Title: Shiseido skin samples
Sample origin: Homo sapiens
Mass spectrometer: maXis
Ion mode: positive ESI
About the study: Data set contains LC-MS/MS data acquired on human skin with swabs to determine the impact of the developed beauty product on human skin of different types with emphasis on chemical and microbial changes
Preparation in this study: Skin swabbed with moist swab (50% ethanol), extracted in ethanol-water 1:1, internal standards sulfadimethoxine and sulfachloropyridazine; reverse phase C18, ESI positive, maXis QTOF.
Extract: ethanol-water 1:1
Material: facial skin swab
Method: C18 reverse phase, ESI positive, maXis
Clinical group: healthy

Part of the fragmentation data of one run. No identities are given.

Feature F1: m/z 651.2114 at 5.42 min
>50%: 337.1003
10-50%: 81.0538,99.1205,101.0636,103.0733,117.0910,118.0476,147.0986,217.0050,252.9185,284.1653,325.2242,338.1079,359.8633,399.2357,410.7760,467.0861,505.3031,602.2465,625.3885
<10%: 249.0410,310.8691

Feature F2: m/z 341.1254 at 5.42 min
>50%: 341.1273
10-50%: 154.9344,172.9399,190.9525,323.1191
<10%: 102.0527,109.0969,136.9156,156.9315,156.9581,208.9635,225.1558,261.1281,264.2614,279.1869,281.1351,304.2764,306.1084,315.9305,322.2798,326.8773,339.2824

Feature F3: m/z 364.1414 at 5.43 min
>50%: 190.9542,214.9809,290.8506,341.1317,359.1390
10-50%: 99.0039,99.1168,136.9206,154.9285,172.9468,203.0576,210.8889,234.9162,269.0643,272.0105,274.8691,305.1194,309.1025,323.1212,344.8799,345.1693,345.2080

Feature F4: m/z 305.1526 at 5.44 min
>50%: 305.1553
10-50%: 197.1889,209.0624,250.8621,252.8610,258.9069,282.9538,291.1517

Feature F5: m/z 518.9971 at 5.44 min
>50%: 95.0504,133.0860,147.1254,191.1276,229.0626,291.1575,305.2159,313.1961,314.9120,328.7836,334.0014,389.2068,404.4889,404.8211,433.9250,473.0913,474.2735,498.4907,498.9950,507.5119,510.5055,519.0035

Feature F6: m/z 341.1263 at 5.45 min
>50%: 341.1290
10-50%: 190.9489
<10%: 123.0413,136.9190,154.9303,160.0758,172.9398,172.9641,174.9741,192.8798,208.9609,231.9193,261.1805,271.1677,280.1865,289.0970,305.1083,308.8555,323.1254,325.1089,339.0714,339.4101

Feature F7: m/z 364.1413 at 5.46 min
>50%: 359.1351
10-50%: 136.9193,138.9169,147.0816,169.1972,190.9488,192.8773,196.9262,208.8481,208.9616,310.8889,323.1179,332.8532,341.1325,345.1214,345.2440,360.1437,361.1407,361.1752,361.8286,362.1331,364.1418

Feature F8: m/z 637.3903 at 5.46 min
>50%: 637.3976
10-50%: 117.0901,147.0987,148.1056,165.1137,177.1108,282.1753,341.2374,494.9762,634.9152,635.4092
<10%: 87.0402,89.0740,133.0892,238.1483,263.1500,368.8897,416.9411,459.7975,570.6502,584.1525,628.8404

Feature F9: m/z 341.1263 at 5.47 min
>50%: 341.1300
10-50%: 172.9449,190.9501,323.1139
<10%: 136.9184,168.1376,174.9345,181.0483,208.9698,210.9551,241.9338,252.1752,292.9029,297.9205,305.1085,308.9196,317.1917,320.8980,329.8879,330.8946,339.2159,339.2516

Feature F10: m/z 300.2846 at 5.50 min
>50%: 282.2791
10-50%: 102.0517,133.0834,191.1455,212.9229,228.9178,239.1974,265.2455,266.0441,268.9094,283.1802,283.2144,283.2812,285.2015,292.8921,294.2673,298.2376
<10%: 230.7331,264.2632,281.1930

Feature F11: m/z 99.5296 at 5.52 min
>50%: 88.0234,99.5294
10-50%: 79.0143,81.5184,88.5270,90.5139,90.5234,90.7358,97.0118
<10%: 91.1940

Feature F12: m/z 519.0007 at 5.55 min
>50%: 454.9346,498.4869,507.4909
10-50%: 83.0872,147.1061,175.1007,395.4884,427.8292,428.0092,433.9397,435.0194,444.7718,462.9862,466.8219,471.8401,472.3061,480.4731,508.0070,510.3080,512.5726,516.5427,519.0034

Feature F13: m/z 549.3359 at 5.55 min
>50%: 161.1200,526.9964,549.3373
10-50%: 103.0730,115.9593,190.1464,204.1301,216.1310,219.1508,246.1361,284.8594,352.7830,373.8135,421.8562,426.2296,494.2919,496.4743,519.0258,527.2343,529.9861,546.5731,546.8661

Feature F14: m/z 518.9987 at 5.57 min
>50%: 498.4877,507.5009
10-50%: 87.0419,89.0576,91.0795,103.0753,133.0808,133.1029,150.9700,158.0916,243.1531,323.2990,427.8401,437.2608,454.9223,455.7966,471.4688,475.4779,480.4900,489.4501,506.9928,517.0031

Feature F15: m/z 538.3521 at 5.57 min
>50%: 118.0934,133.0856
10-50%: 89.0618,103.0737,117.9970,147.1022,177.1589,179.1266,189.0369,190.0832,191.1203,219.1592,221.1290,242.9606,289.8360,305.1190,339.8491,449.2579,461.1488,477.8284,513.4769,536.3256

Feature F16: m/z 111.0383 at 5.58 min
>50%: 97.0282
10-50%: 79.0183
<10%: 88.0712

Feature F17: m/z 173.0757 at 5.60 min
>50%: 173.0781
10-50%: 149.9411,153.9797
<10%: 150.1058,162.8846

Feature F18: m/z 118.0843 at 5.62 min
>50%: 118.0849
10-50%: 118.0350

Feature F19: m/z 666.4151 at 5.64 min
>50%: 666.4172
10-50%: 89.0614,103.0774,149.0850,273.0944,324.2028,372.9021,434.8203,525.1165,543.9072,575.8047,585.7384,588.9155,600.5081,610.3959,611.7385,619.0172,663.8822,664.4334
<10%: 243.1579,298.1830,430.2521

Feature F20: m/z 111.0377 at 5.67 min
>50%: 99.5305
10-50%: 88.0248,101.0207,108.5357

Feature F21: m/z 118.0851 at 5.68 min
>50%: 118.0854
10-50%: 112.9800

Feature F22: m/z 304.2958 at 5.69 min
>50%: 304.2979
<10%: 91.0545,141.1481,185.9052,204.9763,212.2491,213.2395,233.2186,262.1488,286.0410

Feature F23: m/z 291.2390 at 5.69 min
>50%: 291.2422
10-50%: 141.1002,155.1182,231.2053,279.9138
<10%: 87.0464,107.0852,109.1001,121.1015,161.0115,166.1536,176.8904,187.9039,219.2090,232.9228,248.2311,250.1325,260.9135,261.0235,270.9184,274.2121,278.9376

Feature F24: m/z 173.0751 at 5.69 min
>50%: 173.0777
10-50%: 130.0389,133.9632,149.9409,156.0752,157.0019
<10%: 137.0933

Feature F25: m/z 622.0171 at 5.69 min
>50%: 117.0878,177.1142,591.8760,622.0251
10-50%: 103.0735,133.0890,147.0977,227.1247,231.1017,302.9206,353.8340,399.3602,403.2229,405.8515,415.7923,445.8484,453.2292,533.2654,564.3701,596.9773,619.8968,620.3858

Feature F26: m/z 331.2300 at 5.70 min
>50%: 271.2006
10-50%: 111.1170,258.8894,310.0454
<10%: 193.0022,219.2137,240.0354,249.9164,256.8763,272.1873,292.9124,297.8710,308.9042

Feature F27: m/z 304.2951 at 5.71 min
>50%: 304.2987
10-50%: 212.2360
<10%: 91.0577,152.0071,213.2398

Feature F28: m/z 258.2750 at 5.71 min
>50%: 197.0587,221.1874,237.1357,256.2943
10-50%: 107.0814,249.2242,249.2883

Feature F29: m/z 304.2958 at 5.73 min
>50%: 304.3003
10-50%: 91.0549
<10%: 212.2410,265.1728,288.8855,302.1743

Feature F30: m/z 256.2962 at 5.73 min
>50%: 256.2977
<10%: 111.8866,123.1158,152.1024,203.0517,212.0456,214.0532,218.9382,224.0089,239.1475

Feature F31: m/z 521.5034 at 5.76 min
>50%: 498.4853,507.4958,507.9994
10-50%: 104.0814,191.1312,203.1244,238.9613,251.0772,395.4776,418.3188,420.2516,442.8817,446.8115,451.4626,452.1109,463.8162,463.9196,494.8025,499.5563,510.4921,515.0169,517.0261

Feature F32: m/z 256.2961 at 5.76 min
>50%: 256.2964
<10%: 210.1882,219.2110,237.9374,238.2215,239.7864,251.1321

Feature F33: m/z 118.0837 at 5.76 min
>50%: 118.0847
10-50%: 84.9585,101.0010,105.0263

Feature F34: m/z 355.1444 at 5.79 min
>50%: 82.9434,136.0085,149.1306,190.9618,208.9675,261.2133,278.9036,303.2274,314.1073,331.3010,332.3116,337.1279,339.1391,343.1555,352.1350
10-50%: 308.9064,337.2573,339.2587,344.0210

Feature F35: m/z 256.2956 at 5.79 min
>50%: 95.0929,111.1284,210.1078,239.1473,240.1622

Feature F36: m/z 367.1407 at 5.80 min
>50%: 305.1956,367.1445
10-50%: 113.1352,175.1376,223.1330,241.1487,243.1613,259.1743,261.1742,269.1753,287.1888,288.1869,308.2992,324.2277,352.3221
<10%: 225.1482,233.1672,244.1644,323.2015,349.2159,350.1425,365.1512

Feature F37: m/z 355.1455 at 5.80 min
>50%: 355.1498
10-50%: 142.9391,190.9552
<10%: 136.9267,159.1152,172.9452,213.9631,257.1840,263.9034,297.1996,301.2051,303.1714,319.1182,321.1560,346.0179,351.0306,353.1782,353.2644

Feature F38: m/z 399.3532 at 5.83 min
>50%: 296.2938
10-50%: 297.2980,399.3578

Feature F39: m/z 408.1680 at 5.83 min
>50%: 225.1555,243.1678,287.1875,367.1467,385.1522
10-50%: 170.0794,194.1094,223.1378,241.1501,259.1584,261.1850,288.1984,303.1609,305.1950,312.7111,323.2056,368.1499,369.1604,386.1505,387.1441,389.8077,398.2664

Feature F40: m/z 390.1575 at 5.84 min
>50%: 287.1860,305.1979,367.1438,385.1536
10-50%: 197.1827,223.1387,243.1626,245.1522,261.1762,262.1743,309.8551,350.8723,353.1139,355.1416,368.1380,368.1673,371.1409,371.2809,372.2015,372.9585,376.3124,377.1664

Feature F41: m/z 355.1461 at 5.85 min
>50%: 296.2925
10-50%: 136.9204,142.9352,208.9644
<10%: 139.1150,172.9394,199.2343,254.8844,275.1997,308.9030,310.2408,331.2369,337.3155,339.3394

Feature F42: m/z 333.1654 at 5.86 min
>50%: 253.2135
10-50%: 227.0958,254.2181
<10%: 95.0139,252.9231,277.0868,310.9085,313.3369,328.8417,331.2148

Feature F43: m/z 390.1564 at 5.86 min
>50%: 367.1490,385.1589
10-50%: 233.1141,243.1623,261.1833,274.8906,279.1886,285.8925,287.1920,311.2126,312.2201,332.3778,334.0053,336.8542,350.8952,367.2595,368.8847,369.1446,369.1815,371.8778,373.1696,376.1414

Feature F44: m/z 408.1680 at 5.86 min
>50%: 367.1433,385.1494
10-50%: 193.1154,243.1623,259.1542,275.1566,287.1441,287.2072,289.1932,305.1968,306.1992,306.2290,321.1714,367.6512,370.8785,373.1593,378.8559,383.1237,386.1534,390.8546,398.9209,405.1570

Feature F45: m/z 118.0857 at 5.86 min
>50%: 118.0844
10-50%: 106.5246
<10%: 90.1337

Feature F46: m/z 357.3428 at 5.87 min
>50%: 296.2935,357.3468
10-50%: 297.2978,355.1517

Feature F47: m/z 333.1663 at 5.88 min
>50%: 253.2106
10-50%: 133.9921,158.0770,292.8899,329.1973,331.1349,331.2163,331.3514
<10%: 236.8807,254.2166,266.9478,287.0628,312.9043,313.1447

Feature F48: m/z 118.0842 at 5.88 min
>50%: 118.0855
10-50%: 101.0222
<10%: 100.0233

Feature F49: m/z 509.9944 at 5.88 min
>50%: 507.5020
10-50%: 89.0570,117.0917,237.1509,247.9303,267.1714,269.9173,302.9665,338.8931,351.0883,361.2125,386.4697,438.8143,453.9524,464.5565,477.9720,481.3218,493.8184,498.4816,499.5216,508.0144,508.3201

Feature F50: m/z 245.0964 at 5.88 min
>50%: 245.0985
10-50%: 158.9952,159.1169,205.0339,206.1464,227.1544
<10%: 116.1462

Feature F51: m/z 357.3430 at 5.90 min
>50%: 296.2927,357.3454
10-50%: 297.2956
<10%: 86.0908,91.0553,107.0698,191.1038,229.1847,237.2891,272.8574,289.1707,292.8914,297.3635,328.8430,341.2521,355.1467

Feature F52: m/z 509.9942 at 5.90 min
>50%: 507.5052
10-50%: 147.1004,155.0944,159.0655,203.0566,221.1349,292.8782,338.1222,342.9280,382.2628,414.9231,418.7917,420.7783,424.4665,451.4880,451.9912,452.5013,454.9355,468.8376,498.4922,507.6207,508.0101

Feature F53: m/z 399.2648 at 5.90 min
>50%: 296.2928
10-50%: 137.0078,235.8995,253.0674,268.0843,278.2281,282.2781,297.2877,308.9110,309.8911,320.8745,321.3918,337.2756,337.8712,339.8791,397.3107
<10%: 389.1305

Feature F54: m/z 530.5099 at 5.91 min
>50%: 117.0899,271.9128,272.9284,390.3467,408.3835,418.8314,437.8439,454.1963,498.5027,507.4758,528.4105
10-50%: 112.0758,227.2016,239.0013,247.9355,271.1405,292.9460,357.2457,449.2670,496.3308,523.0974,528.3337

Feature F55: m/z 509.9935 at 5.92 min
>50%: 507.4997
10-50%: 117.1328,451.4893,453.9534,454.9961,498.4857,498.9983,499.4995,507.9916
<10%: 257.0639,264.9647,300.8612,309.2801,317.8388,353.2097,360.9264,371.2311,446.9425,465.8586,478.4729,480.7596,492.8277

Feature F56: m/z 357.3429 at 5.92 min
>50%: 296.2944,357.3479
10-50%: 262.9099,297.3044,298.2999
<10%: 226.8932,253.9195,296.3407,299.0698,299.8976,300.1491,306.8164,320.8592,341.1276,341.2014,355.1414

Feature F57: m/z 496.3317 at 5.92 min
>50%: 184.0742
10-50%: 139.1168,154.0817,225.9279,258.1118,275.2019,289.1411,299.9107,340.8934,380.8404,394.3148,412.1468,416.3547,419.1480,430.8308,434.9245,438.3299,453.3112,459.8046,464.9397,477.2901,493.2913

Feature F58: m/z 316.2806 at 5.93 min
>50%: 106.0875,316.2847
10-50%: 255.2325,267.9108,278.8657,303.0683
<10%: 88.0735,95.0820,106.1371,205.8676,248.9352,255.2689,256.2333,258.1515,263.1876,272.9499,299.8949,314.2119

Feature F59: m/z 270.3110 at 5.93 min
>50%: 270.3131
<10%: 164.9200,232.9100,246.9859,250.9351,262.9136

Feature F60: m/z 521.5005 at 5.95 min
>50%: 184.0739,485.3030,498.4825,499.4934
10-50%: 109.0665,187.1112,206.9960,233.8529,299.9304,313.8812,361.8605,427.8313,455.9138,462.9340,463.8428,472.7566,480.4894,498.6069,500.4749,507.4873,517.0318,519.3166

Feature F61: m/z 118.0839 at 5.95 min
>50%: 118.0850
10-50%: 100.0227

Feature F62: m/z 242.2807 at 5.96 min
>50%: 242.2822
10-50%: 148.0474,177.5996,193.9382,233.4363

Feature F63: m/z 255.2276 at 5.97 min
>50%: 199.1669,237.2243,239.1471
10-50%: 119.0481,125.1292,158.1508,171.1331,182.1589,195.1866,218.9095,219.2088,237.1144,237.1495,238.2221,240.9300,248.1290
<10%: 81.0639
